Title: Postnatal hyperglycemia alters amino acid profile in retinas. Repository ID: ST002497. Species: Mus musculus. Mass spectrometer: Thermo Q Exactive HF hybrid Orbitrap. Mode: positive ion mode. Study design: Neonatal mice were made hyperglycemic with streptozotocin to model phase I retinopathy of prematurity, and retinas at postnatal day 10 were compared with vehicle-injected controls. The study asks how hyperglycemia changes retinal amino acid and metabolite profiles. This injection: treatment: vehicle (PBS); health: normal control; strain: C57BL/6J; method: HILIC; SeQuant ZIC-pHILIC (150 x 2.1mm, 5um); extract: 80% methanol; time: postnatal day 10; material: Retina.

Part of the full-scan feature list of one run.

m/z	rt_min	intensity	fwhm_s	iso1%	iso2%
288.105	2.74	2.2e5	16	18	-
235.133	2.74	1.7e5	19	-	-
258.206	2.74	1.6e5	15	-	-
159.065	2.74	1.4e5	10	-	-
210.135	2.74	1.3e5	10	-	-
277.712	2.74	1.2e5	14	-	-
272.258	2.74	1.1e5	15	-	-
111.044	2.74	8.9e4	19	-	-
91.055	2.74	8.8e4	15	-	-
241.086	2.74	8.3e4	13	-	-
250.159	2.74	7.9e4	10	-	-
266.138	2.74	7.8e4	15	-	-
249.112	2.74	6.4e4	18	-	-
302.232	2.74	6.1e4	15	-	-
119.049	2.74	6.0e4	18	-	-
485.358	2.74	5.8e4	18	-	-
309.169	2.74	5.4e4	12	-	-
265.179	2.74	5.4e4	10	-	-
344.206	2.74	5.3e4	10	-	-
177.055	2.74	5.0e4	12	-	-
155.143	2.74	4.7e4	11	-	-
253.143	2.74	4.7e4	11	-	-
255.122	2.74	4.5e4	6	-	-
412.180	2.74	3.8e4	7	-	-
267.185	2.76	2.3e5	18	17	-
232.169	2.76	2.0e5	13	-	-
225.148	2.76	1.6e5	16	-	-
232.137	2.76	1.6e5	13	-	-
568.340	2.76	1.5e5	20	40	-
290.142	2.76	1.3e5	12	-	-
367.269	2.76	1.3e5	12	-	-
177.113	2.76	1.0e5	10	-	-
328.212	2.76	9.5e4	17	-	-
570.283	2.76	6.9e4	22	-	-
448.342	2.76	5.8e4	13	-	-
195.101	2.76	5.4e4	15	-	-
237.112	2.76	5.3e4	17	-	-
433.241	2.76	5.2e4	15	-	-
163.075	2.76	4.9e4	19	-	-
324.126	2.76	4.8e4	11	-	-
385.987	2.76	4.2e4	9	-	-
526.314	2.76	4.2e4	7	-	-
130.967	2.76	3.8e4	17	-	-
239.164	2.76	3.7e4	8	-	-
223.169	2.76	3.5e4	6	-	-
428.373	2.76	3.4e4	10	-	-
293.211	2.76	3.3e4	12	-	-
215.158	2.79	2.6e5	13	-	-
116.053	2.79	2.4e5	16	-	-
194.140	2.79	2.2e5	10	-	-
209.060	2.79	7.9e4	13	-	-
456.317	2.79	6.6e4	17	-	-
256.169	2.79	6.3e4	16	-	-
208.191	2.79	5.7e4	11	-	-
321.076	2.79	4.9e4	17	-	-
370.259	2.79	4.6e4	10	-	-
278.248	2.79	4.5e4	9	-	-
420.201	2.79	4.3e4	13	-	-
335.221	2.79	4.2e4	15	-	-
191.164	2.81	3.1e5	11	-	-
206.067	2.81	3.1e5	13	-	-
158.154	2.81	2.4e5	10	-	-
295.180	2.81	2.1e5	16	25	-
309.075	2.81	2.1e5	11	-	-
524.371	2.81	2.1e5	19	27	-
228.196	2.81	1.7e5	15	-	-
217.122	2.81	1.3e5	14	-	-
522.355	2.81	1.3e5	21	33	-
218.066	2.81	1.1e5	11	-	-
385.299	2.81	9.8e4	16	-	-
211.169	2.81	7.9e4	13	-	-
193.159	2.81	7.4e4	14	-	-
172.169	2.81	7.3e4	12	-	-
544.340	2.81	6.3e4	20	-	-
197.153	2.81	6.1e4	10	-	-
269.211	2.81	5.8e4	13	-	-
483.327	2.81	3.5e4	20	-	-
127.112	2.81	3.5e4	8	-	-
309.227	2.84	4.0e5	13	19	-
326.253	2.84	3.7e5	13	19	-
526.293	2.84	2.7e5	23	35	-
400.342	2.84	1.5e5	21	-	-
276.138	2.84	1.3e5	10	-	-
426.357	2.84	1.0e5	16	-	-
192.138	2.84	9.9e4	11	-	-
181.122	2.84	7.0e4	17	-	-
209.154	2.84	5.8e4	29	-	-
214.180	2.84	5.7e4	13	-	-
265.143	2.84	5.6e4	7	-	-
236.128	2.84	5.5e4	7	-	-
335.211	2.84	5.0e4	15	-	-
351.155	2.84	4.1e4	15	-	-
235.169	2.84	3.8e4	14	-	-
291.180	2.84	3.3e4	8	-	-
203.121	2.86	4.1e5	12	-	-
255.159	2.86	1.9e5	15	-	-
207.159	2.86	1.8e5	10	-	-
243.127	2.86	1.4e5	12	-	-
304.181	2.86	1.1e5	17	-	-
237.148	2.86	1.1e5	12	-	-
